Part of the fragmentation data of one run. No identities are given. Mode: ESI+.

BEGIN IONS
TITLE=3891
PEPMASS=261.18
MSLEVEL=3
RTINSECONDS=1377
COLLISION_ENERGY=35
243.0287 100
217.0425 2
197.0033 1
158.0076 1
139.8439 1
END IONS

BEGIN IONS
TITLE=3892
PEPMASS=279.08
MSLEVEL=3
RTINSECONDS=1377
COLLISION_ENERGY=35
261.3477 100
140.2543 19
END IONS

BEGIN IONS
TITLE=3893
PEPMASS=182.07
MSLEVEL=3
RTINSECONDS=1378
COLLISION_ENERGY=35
164.9518 100
135.9789 22
END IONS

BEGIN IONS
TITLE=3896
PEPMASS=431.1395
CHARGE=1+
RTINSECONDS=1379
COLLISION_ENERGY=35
136.8926 100
420.3883 15
413.2230 12
401.7229 10
332.7946 8
414.2438 7
203.0550 6
335.2618 5
268.9492 5
354.3072 4
358.1853 4
282.2296 3
384.8266 3
303.1381 2
323.0299 2
394.3722 2
218.8761 2
399.4930 2
END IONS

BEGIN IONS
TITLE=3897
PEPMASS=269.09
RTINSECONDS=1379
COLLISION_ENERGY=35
182.0401 100
251.1533 98
136.9633 76
223.0667 65
227.0654 2
259.7369 1
222.1758 1
131.0612 1
213.1854 1
170.8957 1
END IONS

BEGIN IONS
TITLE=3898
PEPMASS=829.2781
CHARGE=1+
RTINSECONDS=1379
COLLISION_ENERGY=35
561.2717 100
764.6449 95
435.3947 70
538.6631 52
715.3583 35
792.8724 33
568.9653 30
486.6823 28
648.9623 15
END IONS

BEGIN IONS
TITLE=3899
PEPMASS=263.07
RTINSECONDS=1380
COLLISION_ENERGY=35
245.1327 100
169.8829 17
227.0729 12
203.0717 5
254.2006 3
142.0535 3
220.0475 2
207.1353 2
198.8807 1
173.1299 1
END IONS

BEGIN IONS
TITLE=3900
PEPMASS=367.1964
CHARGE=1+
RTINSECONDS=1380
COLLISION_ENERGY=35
213.0993 100
251.9915 80
350.0105 23
349.1299 14
154.8865 6
306.9863 3
224.0623 2
343.4079 2
227.0428 2
219.1356 2
209.2664 2
330.6951 1
174.1243 1
300.2281 1
205.1306 1
339.0775 1
321.0017 1
293.0678 1
END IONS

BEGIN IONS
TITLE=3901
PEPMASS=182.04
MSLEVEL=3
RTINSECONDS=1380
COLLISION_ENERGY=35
165.0352 100
135.9833 18
END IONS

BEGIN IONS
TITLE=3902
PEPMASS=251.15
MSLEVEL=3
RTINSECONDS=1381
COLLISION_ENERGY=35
223.1335 100
222.0708 24
208.9712 13
205.1179 7
182.0984 5
221.1515 4
164.1182 3
233.3276 3
135.9628 2
149.3953 2
93.7687 2
154.9706 1
END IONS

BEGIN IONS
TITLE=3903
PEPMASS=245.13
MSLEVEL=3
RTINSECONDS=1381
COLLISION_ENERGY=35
169.8858 100
226.9719 60
141.9914 7
198.9118 5
188.0174 2
144.7630 1
END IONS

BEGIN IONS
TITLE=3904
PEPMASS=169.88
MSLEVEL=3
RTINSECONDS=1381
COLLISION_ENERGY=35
141.8681 100
END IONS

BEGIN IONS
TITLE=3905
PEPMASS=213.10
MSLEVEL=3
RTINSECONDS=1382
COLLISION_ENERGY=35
115.8486 100
69.8744 20
68.1528 13
END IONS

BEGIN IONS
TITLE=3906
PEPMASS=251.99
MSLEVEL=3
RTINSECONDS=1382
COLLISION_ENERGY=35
195.0200 100
224.0987 84
154.9812 79
183.1450 33
167.1443 14
139.1773 11
127.8301 2
162.8927 2
END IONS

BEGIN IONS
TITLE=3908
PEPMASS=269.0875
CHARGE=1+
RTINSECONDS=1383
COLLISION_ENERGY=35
182.0748 100
137.0450 72
251.0989 62
223.0767 54
213.2711 3
214.7828 2
251.9952 2
165.0261 2
260.0646 2
228.0385 1
84.9526 1
END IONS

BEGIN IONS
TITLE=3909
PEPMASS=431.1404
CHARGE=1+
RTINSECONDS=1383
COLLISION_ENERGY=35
136.8400 100
413.1756 20
398.2398 18
421.9347 12
412.2371 10
419.1443 9
399.2549 8
401.1393 8
314.3335 6
340.7592 6
364.7658 6
316.1960 5
394.7869 5
382.3004 5
351.2375 4
339.0089 4
378.8486 3
302.3315 3
END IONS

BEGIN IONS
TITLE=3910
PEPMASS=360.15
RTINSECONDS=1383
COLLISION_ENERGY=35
324.9727 100
342.7740 21
324.3558 13
342.0000 10
341.3578 3
352.1508 3
292.8536 3
200.9441 3
162.9827 2
271.0696 2
288.2233 2
301.1212 1
318.8553 1
288.9465 1
302.7614 1
279.9515 1
271.8025 1
END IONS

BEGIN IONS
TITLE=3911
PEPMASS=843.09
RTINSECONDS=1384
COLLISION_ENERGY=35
712.6854 100
752.5904 75
628.1967 41
381.0890 36
654.7629 23
END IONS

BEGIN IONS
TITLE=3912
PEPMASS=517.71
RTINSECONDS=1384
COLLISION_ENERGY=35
399.8690 100
443.6800 81
499.2905 75
498.2393 72
504.3846 66
509.0275 60
482.3165 44
397.0176 43
446.3892 42
456.5559 38
419.7976 34
489.3763 27
499.9327 25
354.6755 21
307.8147 19
230.1742 18
420.4082 17
250.1607 16
END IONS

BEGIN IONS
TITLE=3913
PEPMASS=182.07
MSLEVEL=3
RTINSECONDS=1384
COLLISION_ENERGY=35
165.0418 100
135.9191 12
END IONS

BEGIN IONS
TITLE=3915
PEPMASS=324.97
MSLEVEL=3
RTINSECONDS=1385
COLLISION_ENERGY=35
288.9606 100
162.7470 75
144.9572 52
271.2092 43
306.9091 25
258.8644 6
END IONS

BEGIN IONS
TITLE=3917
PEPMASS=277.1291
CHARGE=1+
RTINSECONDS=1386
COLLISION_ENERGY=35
259.0695 100
231.0943 82
110.0014 13
156.0659 11
215.1985 10
192.0332 8
235.1904 5
137.9595 4
210.0943 3
233.1700 1
END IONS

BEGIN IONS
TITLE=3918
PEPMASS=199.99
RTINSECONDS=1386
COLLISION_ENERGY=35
158.9118 100
182.0675 6
154.0666 4
172.1059 3
176.8839 3
142.9727 2
140.9145 1
98.1330 1
170.0859 1
164.0696 1
191.0120 1
181.0839 1
END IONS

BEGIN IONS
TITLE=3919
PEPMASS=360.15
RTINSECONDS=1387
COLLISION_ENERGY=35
324.9919 100
342.8936 11
342.1305 9
288.9005 6
337.1078 4
327.9713 3
270.8333 2
333.3197 2
298.3426 2
258.3071 2
351.7013 2
201.0219 2
309.3344 2
297.2737 2
247.2353 2
162.9274 1
313.9238 1
314.7992 1
END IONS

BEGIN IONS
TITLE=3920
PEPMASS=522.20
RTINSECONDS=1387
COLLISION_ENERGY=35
504.0734 100
325.0687 68
486.7503 65
508.0989 31
343.1924 29
271.2184 14
460.4831 13
505.1682 13
512.5123 11
430.2507 10
375.1108 9
162.8458 7
359.7506 7
447.5432 5
249.2288 5
258.8427 5
181.1144 4
197.0555 4
END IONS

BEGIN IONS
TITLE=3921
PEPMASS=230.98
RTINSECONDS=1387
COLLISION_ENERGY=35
140.9071 100
189.7789 36
213.0653 31
159.9739 13
143.0217 10
214.1459 10
221.7845 8
200.8672 7
202.8729 7
207.7840 7
142.0703 5
144.8216 3
185.0728 3
144.0439 2
172.9731 2
157.0046 2
114.9145 2
211.0248 2
END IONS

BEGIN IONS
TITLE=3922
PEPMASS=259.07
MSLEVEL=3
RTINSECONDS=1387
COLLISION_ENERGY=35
231.1550 100
215.1408 56
192.0515 8
END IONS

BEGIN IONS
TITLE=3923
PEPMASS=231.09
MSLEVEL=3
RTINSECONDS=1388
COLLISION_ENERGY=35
214.1674 100
213.0891 91
160.0625 59
149.0504 3
172.1883 2
END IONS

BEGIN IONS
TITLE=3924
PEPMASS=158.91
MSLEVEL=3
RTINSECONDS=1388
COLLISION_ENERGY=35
96.7294 100
114.8487 60
106.7283 22
END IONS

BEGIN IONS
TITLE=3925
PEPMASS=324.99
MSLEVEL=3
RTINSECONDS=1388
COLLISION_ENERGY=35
162.8905 100
289.0078 64
270.9706 25
144.8034 22
126.9023 21
132.2826 15
258.8427 13
204.5734 11
151.1270 6
END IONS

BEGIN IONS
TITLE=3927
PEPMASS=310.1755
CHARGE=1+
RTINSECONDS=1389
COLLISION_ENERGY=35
214.0970 100
213.0741 86
196.1035 58
195.0623 49
126.0031 12
126.8841 10
116.1092 5
98.8882 2
168.0213 2
166.9389 2
293.1452 2
181.9428 2
210.1484 2
304.9228 1
97.9010 1
END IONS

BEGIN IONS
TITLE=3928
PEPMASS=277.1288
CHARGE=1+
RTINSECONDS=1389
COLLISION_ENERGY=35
259.1363 100
231.1112 89
109.9729 15
156.0098 10
215.1758 10
192.0545 7
235.2409 5
210.0727 4
137.9453 3
END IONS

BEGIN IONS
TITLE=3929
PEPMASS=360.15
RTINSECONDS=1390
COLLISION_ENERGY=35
324.8636 100
343.0125 15
342.1257 11
288.8781 4
351.1992 4
314.0714 2
322.0563 2
337.8732 2
323.2891 2
145.0366 1
298.8683 1
198.0560 1
185.1618 1
END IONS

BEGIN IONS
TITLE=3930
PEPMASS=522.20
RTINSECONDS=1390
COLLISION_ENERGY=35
504.6714 100
486.8941 50
503.9153 44
513.8795 41
427.3549 36
324.3051 23
457.8635 22
343.2479 20
360.1772 18
478.2324 18
512.3729 16
324.9297 14
347.3615 14
385.0804 12
486.0870 9
462.1191 8
421.4598 8
357.0403 6
END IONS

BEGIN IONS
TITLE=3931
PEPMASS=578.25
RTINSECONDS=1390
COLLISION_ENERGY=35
564.0542 100
310.0136 28
542.3983 27
560.5696 20
513.7335 19
404.0757 13
480.9091 13
479.8800 8
END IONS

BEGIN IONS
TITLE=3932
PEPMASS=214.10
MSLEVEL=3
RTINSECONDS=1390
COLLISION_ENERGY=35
115.9144 100
117.1001 47
70.8135 11
END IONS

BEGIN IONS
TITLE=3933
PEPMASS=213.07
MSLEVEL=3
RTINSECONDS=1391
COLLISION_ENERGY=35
116.0978 100
69.9589 41
END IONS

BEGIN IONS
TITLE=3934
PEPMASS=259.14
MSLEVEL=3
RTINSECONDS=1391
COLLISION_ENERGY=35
231.0898 100
215.1733 59
191.9856 20
END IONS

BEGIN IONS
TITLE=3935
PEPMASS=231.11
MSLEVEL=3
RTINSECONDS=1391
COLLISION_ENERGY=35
213.2462 100
214.1355 61
160.0897 21
172.1555 5
185.9861 3
END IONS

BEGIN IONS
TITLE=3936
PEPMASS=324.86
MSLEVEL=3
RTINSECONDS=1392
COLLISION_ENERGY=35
162.9592 100
288.8042 68
271.1027 45
231.5605 39
180.8844 26
183.9232 19
254.0392 19
109.6855 16
END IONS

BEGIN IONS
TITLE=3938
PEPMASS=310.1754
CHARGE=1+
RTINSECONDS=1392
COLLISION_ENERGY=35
214.1944 100
213.0812 56
196.0172 43
195.0162 32
126.9793 12
115.9675 5
168.0658 3
167.1571 2
293.2608 2
117.0342 2
98.8694 1
END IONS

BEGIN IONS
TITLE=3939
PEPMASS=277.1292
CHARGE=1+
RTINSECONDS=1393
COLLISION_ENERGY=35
259.1447 100
231.1190 76
109.9759 12
215.2644 12
156.0419 6
192.1991 6
209.9759 5
233.2314 5
219.2059 2
138.0291 2
183.1160 2
140.1370 1
END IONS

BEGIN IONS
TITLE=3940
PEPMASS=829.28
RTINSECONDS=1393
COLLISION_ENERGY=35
810.5793 100
767.5035 97
522.5910 90
558.3203 62
667.2433 17
END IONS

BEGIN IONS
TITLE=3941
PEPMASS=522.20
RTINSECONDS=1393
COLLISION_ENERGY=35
504.7441 100
297.2110 30
162.8905 20
325.1650 18
514.3295 8
END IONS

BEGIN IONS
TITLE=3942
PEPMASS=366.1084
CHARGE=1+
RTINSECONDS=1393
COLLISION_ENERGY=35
349.0341 100
348.3933 16
357.0995 4
159.8826 3
203.1173 3
321.1310 3
306.0298 2
339.3503 2
203.9338 2
217.1571 1
298.8780 1
250.8490 1
185.9861 1
253.2007 1
303.8857 1
END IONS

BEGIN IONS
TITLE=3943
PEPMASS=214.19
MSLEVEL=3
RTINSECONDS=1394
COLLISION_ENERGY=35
115.9144 100
117.0442 84
69.9102 24
70.8037 9
136.9668 3
143.8103 2
END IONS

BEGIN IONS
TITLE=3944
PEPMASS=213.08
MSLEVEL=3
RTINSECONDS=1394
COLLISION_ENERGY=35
115.8812 100
70.0303 87
END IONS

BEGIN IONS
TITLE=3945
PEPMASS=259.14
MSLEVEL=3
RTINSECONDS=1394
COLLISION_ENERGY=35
231.1644 100
215.1109 53
192.1621 12
END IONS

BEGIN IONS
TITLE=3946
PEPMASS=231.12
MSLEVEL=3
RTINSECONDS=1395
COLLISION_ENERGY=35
213.1118 100
214.0777 89
160.0249 34
186.1130 4
148.9744 2
133.0837 2
196.1997 1
172.1966 1
END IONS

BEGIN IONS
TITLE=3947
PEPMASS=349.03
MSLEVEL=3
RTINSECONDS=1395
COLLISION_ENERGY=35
207.9763 100
233.9765 51
303.1083 23
305.1573 17
114.0077 16
331.1819 16
293.3809 12
321.1958 10
262.4292 9
211.0580 8
329.4800 6
252.0445 4
215.2304 4
305.9892 3
211.9036 2
254.6410 2
277.3777 1
177.8510 1
END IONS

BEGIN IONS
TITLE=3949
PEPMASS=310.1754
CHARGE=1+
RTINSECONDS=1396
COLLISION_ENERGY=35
213.0912 100
194.9741 52
125.8942 15
116.0100 6
97.9825 2
167.0665 2
END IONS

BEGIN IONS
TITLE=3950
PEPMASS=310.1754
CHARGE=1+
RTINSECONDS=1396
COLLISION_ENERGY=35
214.0962 100
213.0889 93
196.0659 59
194.9160 45
125.8911 19
126.9238 10
116.0375 7
97.9914 5
168.0129 3
117.0676 2
167.0174 2
98.9486 2
293.1165 2
END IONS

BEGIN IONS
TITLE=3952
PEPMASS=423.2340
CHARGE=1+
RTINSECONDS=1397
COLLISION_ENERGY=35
310.2703 100
414.0150 11
405.1385 11
410.9508 11
402.3313 7
295.2933 6
377.3294 6
395.3887 6
237.0031 6
414.8554 5
365.1230 4
403.7805 4
387.2176 3
276.1140 2
349.3447 2
294.2677 2
325.1490 2
376.2604 1
END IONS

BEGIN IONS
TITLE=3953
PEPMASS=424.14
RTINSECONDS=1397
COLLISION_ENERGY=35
295.0634 100
277.0884 17
349.1490 9
260.0274 4
406.2935 4
278.0880 4
412.1790 3
177.0239 3
311.2894 3
392.1165 2
306.2099 2
192.0684 2
398.8473 1
174.0764 1
310.2618 1
END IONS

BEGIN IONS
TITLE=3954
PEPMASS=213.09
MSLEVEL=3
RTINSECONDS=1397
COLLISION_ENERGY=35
115.9527 100
69.9560 29
END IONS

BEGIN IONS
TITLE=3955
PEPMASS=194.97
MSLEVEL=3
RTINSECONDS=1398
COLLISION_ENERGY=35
125.8866 100
166.9310 14
98.0354 4
151.1422 2
END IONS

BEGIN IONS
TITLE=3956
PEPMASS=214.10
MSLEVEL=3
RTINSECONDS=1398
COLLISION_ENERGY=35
115.9575 100
70.8445 22
69.9857 20
117.0564 17
END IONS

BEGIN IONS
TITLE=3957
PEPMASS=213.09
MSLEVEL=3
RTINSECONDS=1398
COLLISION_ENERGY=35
116.0701 100
69.9939 22
144.3440 1
END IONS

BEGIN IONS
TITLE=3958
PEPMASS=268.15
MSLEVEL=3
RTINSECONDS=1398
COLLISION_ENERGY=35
212.0540 100
252.0878 6
166.1363 1
END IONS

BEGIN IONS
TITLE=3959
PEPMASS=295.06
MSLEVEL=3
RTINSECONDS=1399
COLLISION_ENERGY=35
277.0212 100
278.0178 35
260.0648 19
263.2290 5
176.9421 4
END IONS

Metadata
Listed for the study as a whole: food metagenome, blank sample
MS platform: LTQ-FT (Thermo Fisher Scientific)
Sample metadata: food: Pork sausage Vienna; organism: food metagenome
Data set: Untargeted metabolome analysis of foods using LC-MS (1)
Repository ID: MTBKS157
